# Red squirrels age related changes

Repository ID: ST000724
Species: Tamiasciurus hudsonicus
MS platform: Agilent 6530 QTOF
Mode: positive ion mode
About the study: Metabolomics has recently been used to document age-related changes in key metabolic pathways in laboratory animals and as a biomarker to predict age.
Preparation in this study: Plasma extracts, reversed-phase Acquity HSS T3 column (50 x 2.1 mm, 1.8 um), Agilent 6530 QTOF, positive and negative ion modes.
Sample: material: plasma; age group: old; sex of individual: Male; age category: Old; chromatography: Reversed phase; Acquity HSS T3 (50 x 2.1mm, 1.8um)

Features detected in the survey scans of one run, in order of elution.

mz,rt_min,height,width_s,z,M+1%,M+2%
477.335,22.65,3.9e3,3,-,-,-
321.242,22.65,3.6e3,3,-,-,-
599.385,22.65,3.4e3,3,-,-,-
287.235,22.65,3.3e3,2,-,-,-
879.742,22.65,3.1e3,3,-,-,-
964.661,22.66,1.2e4,2,1,67,-
574.387,22.66,1.1e4,2,-,-,-
419.316,22.66,1.1e4,2,1,27,-
140.995,22.66,6.6e3,5,-,-,-
596.371,22.66,5.9e3,2,-,-,-
436.342,22.66,5.0e3,3,-,-,-
608.325,22.66,3.5e3,5,-,-,-
290.650,22.67,1.4e4,2,2,27,-
808.030,22.67,1.0e4,2,-,-,-
311.161,22.67,9.5e3,3,-,-,-
550.385,22.67,8.5e3,2,-,-,-
553.830,22.67,7.2e3,3,-,-,-
291.648,22.67,6.9e3,4,2,26,-
289.649,22.67,5.1e3,6,-,-,-
312.161,22.67,4.6e3,5,2,33,-
548.833,22.67,3.7e3,2,-,-,-
626.301,22.67,3.4e3,5,1,35,-
814.010,22.68,1.0e4,5,2,86,-
813.010,22.68,3.7e3,3,-,-,-
552.330,22.73,2.0e4,2,2,65,-
143.959,22.73,7.9e3,2,-,-,-
184.985,22.73,6.6e3,2,-,-,-
548.828,22.73,4.1e3,3,-,-,-
783.997,22.73,3.3e3,4,1,46,-
145.955,22.73,3.2e3,2,-,-,-
813.512,22.73,3.1e3,10,-,-,-
811.008,22.73,3.0e3,3,1,46,-
289.648,22.73,3.0e3,2,-,-,-
808.029,22.73,1.3e4,3,1,42,-
504.307,22.73,1.1e4,3,1,28,-
433.780,22.73,9.5e3,2,-,-,-
329.246,22.73,7.8e3,3,-,-,-
522.817,22.73,4.1e3,4,-,-,-
445.781,22.73,3.5e3,2,-,-,-
619.293,22.74,1.3e4,4,1,40,15
339.285,22.74,6.3e3,3,1,34,-
627.465,22.74,5.4e3,2,-,-,-
459.807,22.74,5.2e3,3,2,65,-
651.322,22.74,3.5e3,4,-,-,-
422.781,22.74,3.3e3,2,-,-,-
287.236,22.74,3.1e3,3,-,-,-
357.299,22.75,1.5e4,3,1,21,-
335.253,22.75,7.1e3,7,-,-,-
104.107,22.75,5.6e3,5,-,-,-
860.531,22.75,5.2e3,4,1,56,-
616.277,22.75,4.0e3,3,-,-,-
374.324,22.75,3.7e3,3,-,-,-
693.458,22.75,3.3e3,3,-,-,-
853.524,22.75,3.3e3,2,-,-,-
544.844,22.75,3.2e3,6,-,-,-
818.528,22.75,3.0e3,4,2,57,-
694.455,22.75,3.0e3,4,1,72,-
520.342,22.76,1.5e4,4,1,35,-
522.358,22.76,1.4e4,3,1,38,-
556.370,22.76,1.4e4,4,-,-,-
263.237,22.76,9.5e3,5,-,-,-
519.341,22.76,8.8e3,6,-,-,-
842.553,22.76,8.1e3,4,1,57,28
532.353,22.76,7.1e3,5,-,-,-
848.573,22.76,6.0e3,4,1,58,-
510.363,22.76,5.4e3,3,-,-,-
441.302,22.76,3.8e3,5,-,-,-
313.273,22.76,3.8e3,5,-,-,-
608.326,22.76,3.7e3,4,-,-,-
990.584,22.76,3.3e3,4,1,63,-
542.325,22.77,1.9e4,4,-,-,-
309.241,22.77,7.3e3,3,-,-,-
604.314,22.77,6.4e3,4,1,52,50
289.253,22.77,5.6e3,3,-,-,-
566.330,22.77,5.2e3,4,1,53,-
556.852,22.77,4.7e3,4,-,-,-
570.356,22.77,4.7e3,4,-,-,-
610.409,22.77,4.2e3,4,-,-,-
443.316,22.77,4.0e3,6,-,-,-
463.343,22.77,3.8e3,6,-,-,-
640.367,22.77,3.7e3,3,-,-,-
271.242,22.77,3.5e3,3,-,-,-
568.349,22.77,3.3e3,7,-,-,-
569.362,22.77,3.3e3,3,-,-,-
576.381,22.77,3.3e3,2,-,-,-
645.311,22.77,3.1e3,2,-,-,-
649.451,22.77,3.0e3,7,-,-,-
600.427,22.78,2.1e4,4,1,35,-
467.206,22.78,1.9e4,5,1,26,-
631.454,22.78,1.2e4,5,1,43,-
362.191,22.78,1.1e4,5,1,39,14
389.271,22.78,9.8e3,3,1,31,-
376.171,22.78,8.8e3,5,1,38,-
629.440,22.78,8.7e3,6,-,-,-
330.165,22.78,6.9e3,5,1,33,-
445.224,22.78,5.4e3,5,-,-,-
475.338,22.78,4.8e3,6,-,-,-
434.789,22.78,4.6e3,5,-,-,-
303.226,22.78,4.4e3,7,-,-,-
868.556,22.78,4.4e3,6,1,64,-
443.313,22.78,4.1e3,6,-,-,-
294.671,22.78,3.9e3,4,-,-,-
630.434,22.78,3.7e3,6,-,-,-
558.356,22.78,3.5e3,9,-,-,-
491.356,22.78,3.3e3,3,-,-,-
335.168,22.78,9.7e3,6,1,22,-
479.337,22.78,8.1e3,5,1,42,-
467.311,22.78,7.2e3,3,-,-,-
611.425,22.78,5.0e3,5,-,-,-
477.356,22.79,1.0e4,5,1,35,-
316.231,22.79,7.4e3,6,1,27,-
325.263,22.79,6.0e3,3,-,-,-
341.165,22.79,4.2e3,5,-,-,-
618.332,22.79,3.6e3,7,-,-,-
365.201,22.79,3.6e3,6,-,-,-
856.569,22.79,3.5e3,5,-,-,-
360.222,22.79,3.2e3,4,-,-,-
862.575,22.79,3.2e3,5,-,-,-
457.334,22.80,1.6e4,6,1,34,13
428.791,22.80,1.0e4,5,2,69,-
282.252,22.80,5.8e3,3,-,-,-
513.355,22.80,5.7e3,5,-,-,-
160.101,22.80,4.5e3,4,-,-,-
323.257,22.80,4.0e3,4,-,-,-
325.213,22.81,1.2e4,5,1,21,-
633.464,22.81,9.9e3,10,1,37,-
589.431,22.81,6.9e3,3,1,46,28
413.323,22.81,6.6e3,3,-,-,-
677.479,22.81,5.8e3,3,-,-,-
817.671,22.81,4.2e3,2,1,58,-
721.507,22.81,3.8e3,3,-,-,-
765.531,22.81,3.5e3,3,1,60,-
501.372,22.82,6.5e3,3,-,-,-
393.297,22.83,1.6e4,3,-,-,-
447.343,22.83,4.6e3,6,-,-,-
394.306,22.83,4.3e3,3,-,-,-
881.751,22.83,3.7e3,5,-,-,-
392.762,22.83,3.2e3,3,-,-,-
145.954,22.83,1.2e4,5,-,-,-
223.169,22.83,4.8e3,3,-,-,-
252.642,22.83,4.2e3,2,-,-,-
557.361,22.84,1.1e4,3,2,45,-
99.969,22.84,1.0e4,5,-,-,-
140.995,22.84,8.1e3,5,-,-,-
633.313,22.84,6.9e3,5,1,50,-
297.658,22.84,6.0e3,4,2,32,-
521.339,22.84,5.6e3,3,-,-,-
566.342,22.84,4.0e3,3,-,-,-
182.968,22.84,3.5e3,3,-,-,-
453.334,22.85,5.4e3,10,1,37,-
101.965,22.85,4.6e3,5,-,-,-
336.222,22.88,2.1e4,5,-,-,-
354.195,22.88,1.5e4,2,-,-,-
598.386,22.88,7.0e3,4,-,-,-
274.673,22.88,5.2e3,3,-,-,-
253.650,22.88,4.9e3,3,-,-,-
503.364,22.88,4.5e3,5,-,-,-
629.432,22.88,4.3e3,5,-,-,-
402.792,22.88,3.9e3,4,-,-,-
978.708,22.88,3.5e3,2,-,-,-
383.216,22.88,3.4e3,4,-,-,-
696.428,22.88,3.2e3,4,-,-,-
544.343,22.88,1.9e4,4,-,-,-
542.324,22.88,1.7e4,3,-,-,-
551.434,22.88,1.1e4,4,-,-,-
732.480,22.88,1.1e4,3,1,42,-
601.454,22.88,6.5e3,3,-,-,-
648.408,22.88,6.2e3,2,-,-,-
605.317,22.88,5.6e3,4,-,-,-
852.542,22.88,5.1e3,4,1,55,-
341.201,22.88,5.1e3,5,-,-,-
626.448,22.88,5.0e3,4,-,-,-
678.468,22.88,4.9e3,4,1,61,-
634.468,22.88,4.6e3,9,-,-,-
700.454,22.88,4.6e3,4,1,57,-
854.557,22.88,4.2e3,4,-,-,-
730.460,22.88,3.8e3,3,-,-,-
301.213,22.88,3.5e3,3,-,-,-
427.802,22.88,3.3e3,3,-,-,-
338.197,22.88,3.3e3,4,-,-,-
379.218,22.89,1.7e4,5,-,-,-
284.295,22.89,1.5e4,3,1,20,-
306.276,22.89,1.3e4,3,-,-,-
345.211,22.89,1.2e4,5,1,26,-
351.229,22.89,1.1e4,4,-,-,-
523.361,22.89,8.0e3,4,-,-,-
356.189,22.89,7.6e3,5,1,28,18
339.288,22.89,7.3e3,4,-,-,-
393.219,22.89,6.5e3,5,1,30,-
370.216,22.89,5.6e3,3,-,-,-
416.225,22.89,4.9e3,4,-,-,-
341.204,22.89,4.8e3,4,-,-,-
627.435,22.89,4.3e3,4,-,-,-
612.427,22.89,4.1e3,4,-,-,-
399.220,22.89,4.1e3,4,-,-,-
844.566,22.89,3.9e3,5,-,-,-
599.400,22.89,3.9e3,4,-,-,-
557.382,22.89,3.7e3,3,-,-,-
521.350,22.89,3.3e3,4,-,-,-
712.455,22.89,3.3e3,4,-,-,-
